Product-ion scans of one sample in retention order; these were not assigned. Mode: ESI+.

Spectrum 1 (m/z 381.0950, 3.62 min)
(83.079 34)
(109.092 29)
(123.072 33)
(127.071 32)
(149.097 30)
(153.127 46)
(173.047 30)
(211.144 30)
(217.198 39)
(219.137 33)
(227.107 29)
(228.115 52)
(231.144 32)
(233.078 351)
(233.111 34)
(279.092 46)
(279.133 33)
(293.185 35)
(295.164 45)
(303.198 41)
(303.708 35)
(309.230 33)
(335.221 32)
(347.185 54)
(348.991 35)
(379.212 65)
(379.290 38)
(381.095 1000)

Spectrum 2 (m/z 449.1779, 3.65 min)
(89.056 65)
(105.030 43)
(123.061 21)
(149.022 219)
(149.056 441)
(149.129 20)
(150.057 45)
(193.086 125)
(207.066 20)
(210.152 29)
(229.063 27)
(236.171 20)
(237.074 22)
(243.058 19)
(276.205 20)
(291.150 30)
(304.197 32)
(305.123 27)
(307.164 22)
(319.671 22)
(341.100 28)
(361.132 32)
(395.176 25)
(446.261 36)
(447.217 53)
(447.248 63)
(447.319 22)
(449.178 1000)

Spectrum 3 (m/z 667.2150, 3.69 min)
(85.062 27)
(166.056 18)
(191.103 20)
(331.195 26)
(335.219 27)
(337.106 579)
(337.193 18)
(338.107 154)
(339.108 30)
(351.122 26)
(351.184 27)
(353.099 1000)
(354.102 222)
(355.110 62)
(365.126 22)
(385.158 18)
(399.188 18)
(416.240 20)
(418.066 18)
(423.180 19)
(440.154 19)
(510.182 18)
(610.258 19)
(649.367 23)
(665.064 19)
(665.327 28)
(665.369 51)
(665.421 24)

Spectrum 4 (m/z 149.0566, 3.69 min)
(105.027 109)
(149.057 1000)

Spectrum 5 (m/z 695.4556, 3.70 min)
(121.097 16)
(153.089 16)
(166.978 20)
(229.145 28)
(327.183 19)
(335.226 19)
(337.107 53)
(337.197 17)
(353.110 70)
(359.214 19)
(365.134 28)
(365.252 29)
(366.234 18)
(369.262 21)
(379.166 18)
(383.125 23)
(387.071 17)
(408.410 18)
(439.059 19)
(451.178 22)
(484.228 19)
(485.192 16)
(618.677 17)
(627.202 19)
(641.444 18)
(693.367 49)
(693.882 18)
(695.456 1000)

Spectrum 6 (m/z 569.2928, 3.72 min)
(191.145 127)
(195.111 83)
(196.104 91)
(210.144 83)
(219.097 89)
(235.186 94)
(239.130 86)
(249.086 83)
(251.121 130)
(261.107 183)
(316.155 103)
(321.687 124)
(369.173 89)
(374.048 83)
(381.068 86)
(391.189 127)
(461.218 89)
(472.310 142)
(511.235 83)
(534.321 100)
(561.632 89)
(565.367 142)
(566.297 156)
(566.363 543)
(567.228 130)
(567.323 209)
(567.401 215)
(569.297 1000)

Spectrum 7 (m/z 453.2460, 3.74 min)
(117.050 81)
(126.096 87)
(139.121 90)
(149.059 78)
(166.086 87)
(182.092 90)
(212.092 99)
(213.156 78)
(215.133 99)
(221.117 122)
(231.101 84)
(291.168 116)
(306.189 75)
(319.149 75)
(347.139 145)
(372.181 75)
(374.177 107)
(381.156 122)
(393.166 99)
(422.202 101)
(446.706 99)
(450.291 84)
(450.326 104)
(451.016 84)
(451.198 183)
(451.230 267)
(451.266 435)
(453.246 1000)

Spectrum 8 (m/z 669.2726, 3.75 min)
(169.099 26)
(260.141 23)
(274.268 36)
(284.171 26)
(287.161 25)
(331.164 27)
(336.230 31)
(337.104 501)
(338.107 135)
(339.108 32)
(353.099 557)
(353.184 28)
(354.104 88)
(355.103 23)
(369.172 25)
(485.231 22)
(489.210 31)
(504.184 25)
(549.233 116)
(550.228 47)
(605.239 24)
(609.253 209)
(610.252 76)
(665.354 35)
(666.389 22)
(667.349 82)
(667.387 81)
(669.274 1000)

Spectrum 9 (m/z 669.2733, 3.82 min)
(186.049 40)
(245.145 46)
(253.160 79)
(267.114 41)
(293.205 35)
(313.190 73)
(327.126 41)
(337.107 71)
(338.108 41)
(355.262 42)
(359.168 35)
(359.219 48)
(365.142 48)
(373.206 67)
(443.669 35)
(489.238 43)
(549.223 110)
(550.278 37)
(609.247 102)
(610.262 47)
(611.257 45)
(613.310 58)
(635.340 52)
(666.346 75)
(666.389 36)
(667.326 71)
(667.433 53)
(669.273 1000)

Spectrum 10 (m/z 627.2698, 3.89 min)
(147.076 82)
(149.057 111)
(215.098 90)
(227.118 82)
(243.937 87)
(261.034 108)
(263.153 95)
(299.198 98)
(307.199 87)
(313.264 80)
(323.363 87)
(337.107 239)
(364.326 82)
(381.196 108)
(403.170 85)
(445.290 85)
(479.239 103)
(542.013 87)
(623.028 170)
(624.033 1000)
(624.315 98)
(624.357 80)
(625.023 188)
(625.243 252)
(625.278 213)
(625.317 244)
(625.364 131)
(627.265 378)

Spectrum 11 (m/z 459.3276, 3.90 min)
(97.056 56)
(123.039 52)
(149.054 52)
(167.108 54)
(182.998 54)
(183.065 67)
(185.132 54)
(195.094 65)
(201.090 71)
(209.156 56)
(222.880 69)
(229.082 71)
(233.070 80)
(253.202 58)
(310.962 54)
(323.229 58)
(331.168 65)
(333.150 67)
(339.142 69)
(341.156 58)
(351.183 58)
(356.132 58)
(397.259 76)
(425.305 58)
(457.183 108)
(457.216 106)
(457.252 125)
(459.326 1000)

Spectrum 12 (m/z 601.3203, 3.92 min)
(117.088 353)
(118.090 88)
(124.078 78)
(175.133 315)
(189.107 98)
(227.126 330)
(233.170 101)
(261.110 252)
(269.104 83)
(281.115 88)
(303.191 91)
(305.156 98)
(337.101 202)
(359.181 78)
(365.140 400)
(397.221 161)
(410.212 83)
(413.214 277)
(489.711 108)
(495.671 91)
(497.179 86)
(523.299 81)
(565.304 103)
(583.323 280)
(584.329 106)
(597.322 86)
(598.330 1000)
(599.318 302)

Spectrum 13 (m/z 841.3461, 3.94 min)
(166.103 13)
(177.045 12)
(183.105 12)
(193.115 12)
(195.107 14)
(196.129 11)
(263.141 14)
(279.174 11)
(339.197 28)
(424.188 14)
(481.224 14)
(497.218 12)
(541.235 14)
(601.265 27)
(603.271 13)
(613.237 20)
(661.293 35)
(701.258 14)
(721.306 49)
(721.363 13)
(722.298 40)
(773.550 13)
(781.325 155)
(782.332 43)
(783.326 19)
(790.229 17)
(839.336 15)
(841.344 1000)

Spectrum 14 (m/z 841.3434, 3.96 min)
(131.078 23)
(193.100 21)
(195.114 16)
(279.175 22)
(337.192 12)
(339.199 31)
(359.238 13)
(450.272 13)
(481.222 18)
(483.352 16)
(529.124 16)
(559.262 15)
(602.307 14)
(661.290 19)
(665.379 16)
(715.961 14)
(721.298 53)
(722.305 37)
(723.289 16)
(781.327 168)
(782.304 31)
(782.338 51)
(783.324 26)
(828.769 15)
(837.494 15)
(839.427 19)
(839.486 17)
(841.347 1000)

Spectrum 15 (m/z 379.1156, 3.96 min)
(107.081 46)
(111.110 36)
(127.070 48)
(140.088 59)
(151.120 72)
(167.103 40)
(183.070 50)
(199.072 53)
(207.061 46)
(217.039 70)
(229.132 50)
(231.174 40)
(247.094 38)
(263.121 48)
(263.166 44)
(265.133 105)
(267.101 53)
(277.209 70)
(291.162 50)
(317.088 40)
(338.199 42)
(342.057 72)
(358.688 42)
(361.206 50)
(370.153 51)
(376.990 53)
(377.232 162)
(379.116 1000)

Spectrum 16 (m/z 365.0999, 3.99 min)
(133.082 19)
(133.098 18)
(134.978 21)
(149.056 21)
(177.003 21)
(180.983 40)
(198.998 14)
(209.116 17)
(211.095 17)
(223.097 26)
(236.085 18)
(237.071 16)
(238.094 21)
(252.033 16)
(255.062 39)
(275.166 15)
(287.112 15)
(289.146 16)
(311.154 30)
(315.227 17)
(331.262 23)
(347.244 18)
(348.865 27)
(349.217 15)
(363.178 17)
(363.218 26)
(363.248 45)
(365.101 1000)

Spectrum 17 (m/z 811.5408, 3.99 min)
(227.132 14)
(293.211 13)
(305.100 15)
(365.094 14)
(391.089 14)
(392.224 14)
(429.062 13)
(434.174 13)
(471.217 16)
(475.146 13)
(494.227 22)
(501.110 13)
(501.296 17)
(507.078 15)
(512.827 15)
(563.288 18)
(627.248 14)
(771.472 24)
(790.600 18)
(791.332 13)
(791.607 14)
(807.450 16)
(808.457 15)
(809.366 31)
(809.402 30)
(809.484 22)
(809.526 49)
(811.536 1000)

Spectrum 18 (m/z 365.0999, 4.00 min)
(99.077 12)
(143.098 15)
(152.988 12)
(162.976 45)
(177.005 13)
(180.988 154)
(187.137 12)
(198.997 42)
(208.137 16)
(211.094 12)
(237.049 20)
(243.099 28)
(255.065 28)
(257.075 13)
(259.142 13)
(272.202 13)
(275.132 20)
(289.104 12)
(293.113 24)
(297.185 12)
(311.142 20)
(317.217 12)
(339.377 13)
(343.159 13)
(344.112 14)
(363.176 17)
(363.210 39)
(365.101 1000)

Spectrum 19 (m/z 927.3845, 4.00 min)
(201.149 16)
(306.195 17)
(365.208 20)
(366.205 20)
(371.328 16)
(377.261 13)
(425.236 14)
(445.266 18)
(469.032 17)
(476.220 13)
(496.661 15)
(509.230 13)
(541.554 13)
(567.249 15)
(583.253 18)
(607.032 13)
(611.267 17)
(627.274 24)
(687.319 20)
(747.308 24)
(807.342 24)
(867.362 150)
(867.474 14)
(868.357 69)
(914.522 16)
(925.293 15)
(925.436 14)
(927.382 1000)

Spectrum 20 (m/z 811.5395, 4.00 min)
(225.110 19)
(235.125 24)
(245.138 25)
(248.138 23)
(327.095 18)
(361.202 21)
(393.135 19)
(413.280 19)
(422.224 20)
(423.187 21)
(437.196 29)
(441.671 22)
(452.303 18)
(483.957 19)
(487.209 21)
(499.215 21)
(524.200 18)
(525.182 24)
(615.771 27)
(629.240 18)
(693.343 19)
(742.496 18)
(805.424 18)
(808.458 32)
(809.323 24)
(809.436 49)
(809.568 19)
(811.536 1000)

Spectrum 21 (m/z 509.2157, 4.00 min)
(101.054 126)
(111.110 83)
(125.099 89)
(133.080 83)
(141.062 108)
(164.111 111)
(184.073 86)
(188.102 102)
(217.155 105)
(224.172 83)
(227.145 92)
(243.182 138)
(254.973 83)
(261.106 209)
(267.129 105)
(282.167 86)
(303.125 80)
(324.032 86)
(348.151 98)
(394.312 83)
(475.380 86)
(496.296 83)
(506.260 102)
(506.317 182)
(507.259 145)
(507.296 237)
(507.336 225)
(509.218 1000)

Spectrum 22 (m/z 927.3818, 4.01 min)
(167.083 16)
(179.080 13)
(191.078 13)
(251.104 11)
(268.263 11)
(291.193 11)
(305.190 28)
(365.213 23)
(371.322 15)
(437.200 11)
(454.215 12)
(463.306 12)
(509.214 12)
(530.239 10)
(571.972 11)
(627.282 25)
(687.292 21)
(747.327 31)
(807.339 49)
(808.352 14)
(809.347 19)
(867.356 135)
(868.360 49)
(869.359 13)
(923.456 11)
(924.461 12)
(925.513 15)
(927.379 1000)

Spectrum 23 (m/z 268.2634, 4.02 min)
(127.067 15)
(135.079 34)
(137.126 13)
(147.119 17)
(148.122 19)
(155.071 12)
(159.047 15)
(165.141 20)
(166.123 22)
(185.118 13)
(187.074 18)
(191.149 20)
(209.038 11)
(209.160 13)
(209.206 16)
(211.200 46)
(227.082 19)
(231.131 32)
(239.110 17)
(251.202 15)
(255.103 19)
(256.128 26)
(259.049 15)
(263.054 15)
(268.264 1000)

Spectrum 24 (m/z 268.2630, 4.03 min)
(81.063 28)
(97.059 31)
(100.113 31)
(145.099 40)
(171.103 21)
(178.060 20)
(195.142 22)
(205.069 34)
(206.197 24)
(208.947 19)
(221.068 22)
(223.205 20)
(244.113 31)
(249.146 17)
(249.185 33)
(250.152 20)
(251.204 40)
(253.064 30)
(259.120 19)
(265.135 34)
(268.263 1000)

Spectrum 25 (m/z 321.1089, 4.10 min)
(79.047 49)
(83.074 95)
(95.083 49)
(131.083 87)
(143.069 57)
(145.084 62)
(146.082 79)
(151.127 87)
(157.061 82)
(171.075 52)
(176.086 54)
(205.177 54)
(215.044 62)
(230.123 103)
(238.066 79)
(244.182 84)
(248.151 49)
(264.126 90)
(273.160 76)
(279.048 109)
(292.169 73)
(301.203 54)
(302.215 95)
(303.176 60)
(305.244 54)
(317.193 57)
(319.188 92)
(321.110 1000)

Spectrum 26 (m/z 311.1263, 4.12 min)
(80.046 71)
(87.040 84)
(91.053 109)
(95.081 68)
(100.080 66)
(107.083 71)
(127.075 73)
(133.100 162)
(141.123 76)
(142.935 185)
(149.065 91)
(151.113 63)
(155.083 73)
(155.105 96)
(156.107 106)
(157.099 78)
(173.119 73)
(175.114 81)
(184.109 84)
(249.226 76)
(259.203 66)
(275.220 71)
(280.210 66)
(291.193 180)
(291.257 129)
(293.210 243)
(294.219 71)
(311.127 1000)

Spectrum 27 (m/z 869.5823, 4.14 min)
(121.097 34)
(195.140 46)
(209.130 34)
(232.108 31)
(233.140 42)
(235.053 32)
(250.131 39)
(251.080 31)
(251.138 32)
(251.169 35)
(309.191 38)
(311.118 50)
(337.103 62)
(371.223 40)
(375.232 31)
(439.077 36)
(450.766 42)
(553.285 60)
(594.789 39)
(599.315 54)
(605.268 38)
(619.215 42)
(753.412 32)
(778.318 40)
(778.434 46)
(866.358 43)
(867.428 44)
(869.579 1000)

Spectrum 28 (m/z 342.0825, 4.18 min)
(77.032 15)
(105.029 760)
(106.032 62)
(149.057 1000)
(150.062 74)
(163.073 62)
(164.077 15)
(194.972 17)
(196.956 18)
(200.982 16)
(212.982 49)
(220.988 58)
(230.996 17)
(239.001 97)
(240.000 29)
(265.015 185)
(266.018 18)
(267.020 34)
(281.030 85)
(282.034 17)
(283.025 906)
(284.028 133)
(285.028 123)
(287.024 24)
(288.024 16)
(340.112 66)
(340.258 20)
(342.083 138)

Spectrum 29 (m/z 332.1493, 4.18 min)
(105.029 69)
(149.057 1000)
(150.060 109)
(178.999 15)
(197.011 21)
(215.022 19)
(267.053 14)
(285.063 16)

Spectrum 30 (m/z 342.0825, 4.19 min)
(105.030 776)
(106.032 92)
(149.057 1000)
(150.060 66)
(163.071 101)
(182.973 21)
(194.972 52)
(196.954 21)
(200.982 35)
(212.983 73)
(220.997 28)
(226.986 17)
(238.999 199)
(239.997 22)
(257.007 20)
(263.020 37)
(265.015 156)
(266.991 19)
(267.015 52)
(281.030 83)
(282.029 18)
(283.026 872)
(284.027 134)
(285.027 66)
(287.024 37)
(340.116 67)
(340.250 36)
(342.081 124)

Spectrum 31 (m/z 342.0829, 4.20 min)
(97.098 45)
(105.029 974)
(106.035 132)
(133.060 37)
(136.965 38)
(149.057 864)
(150.062 129)
(163.073 398)
(182.987 51)
(193.165 37)
(194.970 49)
(195.946 42)
(201.171 57)
(212.983 125)
(213.955 38)
(215.018 61)
(220.988 63)
(228.971 42)
(238.997 197)
(240.011 47)
(265.010 162)
(267.013 63)
(283.027 1000)
(284.034 173)
(285.032 129)
(296.170 40)
(340.114 185)
(342.085 139)

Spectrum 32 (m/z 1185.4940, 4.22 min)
(335.198 11)
(383.234 14)
(384.232 10)
(414.274 11)
(525.178 18)
(529.273 11)
(564.310 11)
(642.363 11)
(647.271 11)
(712.314 12)
(821.653 14)
(825.361 11)
(826.358 13)
(839.440 11)
(885.393 10)
(934.289 11)
(934.475 12)
(945.388 11)
(946.403 11)
(1006.415 13)
(1065.448 43)
(1066.445 11)
(1125.465 69)
(1126.437 18)
(1126.486 17)
(1127.445 20)
(1144.524 14)
(1185.491 1000)

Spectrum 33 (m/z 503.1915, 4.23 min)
(95.047 11)
(95.078 11)
(99.040 25)
(105.030 35)
(149.057 1000)
(150.062 136)
(163.067 16)
(185.114 17)
(193.085 212)
(194.086 56)
(279.264 10)
(293.101 117)
(337.123 67)
(338.130 64)
(353.680 14)
(374.173 12)
(389.211 11)
(391.081 12)
(444.933 10)
(465.251 11)
(483.296 14)
(501.286 25)
(501.339 39)

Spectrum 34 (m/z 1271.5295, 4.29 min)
(183.117 16)
(281.142 10)
(476.193 10)
(581.005 10)
(650.325 10)
(661.698 11)
(709.346 12)
(723.699 10)
(772.671 10)
(791.312 10)
(942.037 14)
(959.478 11)
(989.344 12)
(992.364 13)
(1031.440 22)
(1091.473 18)
(1092.478 20)
(1151.481 46)
(1152.459 25)
(1152.508 30)
(1211.504 90)
(1211.589 18)
(1212.516 30)
(1213.508 20)
(1223.737 12)
(1263.387 11)
(1269.536 14)
(1271.529 1000)

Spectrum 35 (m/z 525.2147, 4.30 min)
(109.097 22)
(144.078 34)
(149.055 48)
(214.079 21)
(224.126 42)
(234.116 23)
(241.193 34)
(257.053 34)
(277.214 38)
(287.091 23)
(305.096 89)
(306.099 26)
(312.231 24)
(362.285 27)
(363.711 21)
(368.174 40)
(378.201 23)
(403.180 21)
(410.123 24)
(423.261 22)
(460.358 26)
(476.152 24)
(511.375 24)
(522.322 36)
(523.183 40)
(523.222 27)
(523.320 35)
(525.210 1000)

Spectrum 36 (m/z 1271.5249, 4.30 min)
(223.083 11)
(372.168 19)
(399.241 11)
(509.190 14)
(554.228 16)
(622.016 17)
(711.371 13)
(723.072 14)
(723.429 13)
(868.950 14)
(911.401 14)
(947.349 12)
(950.431 12)
(971.429 14)
(1028.324 11)
(1091.445 22)
(1092.448 19)
(1112.215 13)
(1142.586 13)
(1151.479 37)
(1152.480 25)
(1153.469 18)
(1211.505 78)
(1212.509 39)
(1229.281 12)
(1255.223 16)
(1268.596 13)
(1271.527 1000)

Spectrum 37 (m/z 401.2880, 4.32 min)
(105.070 17)
(109.092 12)
(169.058 12)
(187.110 11)
(207.046 17)
(225.073 11)
(247.094 10)
(260.166 11)
(263.078 10)
(271.055 12)
(282.273 24)
(286.154 10)
(293.039 12)
(315.983 10)
(339.275 10)
(345.150 11)
(346.686 11)
(356.998 25)
(367.267 11)
(371.217 11)
(378.001 19)
(380.187 11)
(384.284 12)
(399.071 20)
(399.174 14)
(399.248 16)
(399.295 27)
(401.288 1000)

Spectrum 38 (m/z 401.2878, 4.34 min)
(263.240 10)
(307.982 7)
(325.169 8)
(376.992 7)
(399.190 6)
(399.306 8)
(401.287 1000)

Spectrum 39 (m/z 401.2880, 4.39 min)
(124.042 12)
(229.214 10)
(294.254 11)
(296.295 981)
(297.297 202)
(298.305 40)
(299.300 13)
(355.143 14)
(377.005 18)
(385.301 11)
(399.246 12)
(399.276 17)
(399.315 15)
(399.358 103)
(401.287 1000)

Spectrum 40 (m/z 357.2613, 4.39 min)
(117.086 12)
(147.045 18)
(153.002 17)
(155.142 10)
(163.075 12)
(195.048 11)
(218.145 14)
(224.176 12)
(241.056 10)
(245.188 16)
(254.289 13)
(273.194 11)
(279.161 13)
(284.137 15)
(287.085 11)
(290.887 12)
(320.967 14)
(321.238 11)
(331.135 11)
(332.207 12)
(339.272 12)
(341.278 11)
(349.158 15)
(355.073 13)
(355.153 152)
(355.200 23)
(355.276 14)
(357.261 1000)

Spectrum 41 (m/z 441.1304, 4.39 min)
(127.072 59)
(149.033 61)
(151.098 74)
(154.090 59)
(177.122 65)
(197.110 70)
(213.107 56)
(227.122 70)
(255.063 63)
(263.237 56)
(269.170 70)
(284.194 90)
(295.230 56)
(313.258 56)
(328.295 65)
(353.229 70)
(365.174 56)
(367.147 77)
(371.060 72)
(373.201 83)
(405.302 99)
(407.338 72)
(418.103 65)
(421.311 59)
(423.334 122)
(431.268 63)
(439.259 90)
(441.131 1000)

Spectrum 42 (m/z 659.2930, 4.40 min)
(89.054 23)
(133.083 21)
(207.132 14)
(227.122 15)
(243.141 14)
(251.137 29)
(273.250 15)
(278.235 15)
(289.119 34)
(331.237 18)
(337.106 124)
(338.109 41)
(344.217 15)
(345.181 1000)
(346.182 205)
(347.180 32)
(351.216 20)
(355.151 28)
(356.165 36)
(365.135 16)
(615.005 16)
(623.353 22)
(639.385 14)
(642.432 16)
(656.378 21)
(657.330 21)
(657.391 24)
(657.440 18)

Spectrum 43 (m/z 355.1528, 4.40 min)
(109.021 41)
(139.110 55)
(142.936 148)
(147.081 75)
(153.123 50)
(155.091 46)
(170.118 48)
(201.124 57)
(205.159 41)
(211.028 41)
(240.154 59)
(243.213 75)
(253.195 43)
(277.218 43)
(292.237 55)
(301.223 50)
(313.185 43)
(313.299 53)
(316.177 64)
(331.301 46)
(335.220 48)
(337.135 46)
(337.656 84)
(338.199 59)
(339.275 55)
(353.166 48)
(353.253 59)
(355.152 1000)

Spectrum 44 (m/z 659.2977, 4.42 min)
(195.100 65)
(209.119 42)
(215.133 44)
(218.077 40)
(221.143 41)
(229.115 44)
(297.195 48)
(298.166 44)
(337.107 205)
(338.107 61)
(345.181 1000)
(345.235 42)
(346.185 184)
(347.181 92)
(347.232 47)
(372.223 50)
(373.289 48)
(445.252 52)
(493.227 47)
(494.115 41)
(639.369 59)
(641.924 41)
(647.908 41)
(655.347 57)
(656.371 47)
(656.418 82)
(657.375 78)
(657.461 67)

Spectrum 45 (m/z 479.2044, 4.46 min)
(102.064 13)
(126.089 13)
(140.147 14)
(175.082 17)
(212.104 14)
(251.181 15)
(279.127 19)
(279.169 13)
(283.174 14)
(289.224 16)
(298.083 15)
(310.126 14)
(320.717 13)
(358.192 18)
(393.171 15)
(394.685 13)
(409.233 16)
(441.303 17)
(443.236 14)
(445.263 21)
(459.342 20)
(460.262 15)
(463.274 14)
(463.305 22)
(476.478 17)
(477.285 60)
(477.665 14)
(479.205 1000)

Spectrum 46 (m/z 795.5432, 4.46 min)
(95.040 31)
(95.081 30)
(184.073 33)
(229.059 26)
(317.199 30)
(337.118 49)
(362.077 23)
(378.214 29)
(393.258 26)
(451.235 27)
(455.245 30)
(479.194 59)
(495.169 29)
(587.272 34)
(625.674 27)
(639.316 24)
(647.787 23)
(739.374 24)
(739.513 31)
(750.287 25)
(761.330 23)
(791.413 35)
(791.788 23)
(792.464 90)
(792.975 93)
(793.494 90)
(793.956 84)
(795.547 1000)

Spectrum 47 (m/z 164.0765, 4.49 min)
(77.030 18)
(91.049 24)
(105.029 1000)
(106.032 116)
(142.070 22)
(161.948 12)
(164.076 464)

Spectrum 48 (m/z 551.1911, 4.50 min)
(89.053 20)
(105.029 22)
(149.057 1000)
(150.062 99)
(155.105 18)
(163.075 52)
(164.075 19)
(175.089 19)
(182.092 18)
(183.060 18)
(193.084 411)
(194.087 65)
(203.113 19)
(289.703 22)
(333.094 16)
(338.098 17)
(341.100 81)
(351.141 26)
(377.192 16)
(385.130 70)
(412.423 17)
(530.638 16)
(533.741 16)
(547.389 20)
(548.328 19)
(548.385 115)
(549.314 44)
(549.381 61)

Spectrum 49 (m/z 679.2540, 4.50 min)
(89.055 34)
(133.082 21)
(188.100 13)
(261.104 11)
(311.199 14)
(335.218 26)
(337.105 1000)
(338.108 207)
(339.109 43)
(339.177 12)
(365.137 596)
(366.139 105)
(367.139 27)
(676.401 32)
(676.899 49)
(677.325 13)
(677.400 15)

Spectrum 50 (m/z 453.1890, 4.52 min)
(90.055 14)
(133.045 14)
(145.118 16)
(155.069 20)
(166.013 14)
(171.110 18)
(180.999 20)
(195.099 18)
(209.148 15)
(243.154 16)
(255.159 18)
(257.240 15)
(273.169 16)
(317.192 26)
(331.198 18)
(347.186 32)
(348.186 19)
(417.308 14)
(427.141 14)
(428.156 24)
(429.164 15)
(435.298 26)
(437.331 18)
(450.272 14)
(450.293 25)
(451.297 19)
(451.357 15)
(453.190 1000)

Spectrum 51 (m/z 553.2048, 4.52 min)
(89.053 32)
(102.063 11)
(133.084 28)
(149.031 12)
(149.058 70)
(150.061 11)
(168.101 13)
(193.085 30)
(210.114 13)
(276.153 19)
(333.096 95)
(334.089 20)
(335.097 11)
(385.166 12)
(388.310 11)
(433.225 11)
(550.075 12)
(550.327 15)
(550.403 9)
(550.648 28)
(550.827 10)
(550.984 23)
(551.254 12)
(551.319 185)
(551.397 14)
(551.567 47)
(551.653 66)
(553.205 1000)

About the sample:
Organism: Homo sapiens
MS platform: maXis
Study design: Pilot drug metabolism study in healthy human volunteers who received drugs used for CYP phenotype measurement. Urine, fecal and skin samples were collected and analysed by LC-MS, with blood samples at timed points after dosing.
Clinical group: healthy
Material: skin
Project: DrugMetabolism
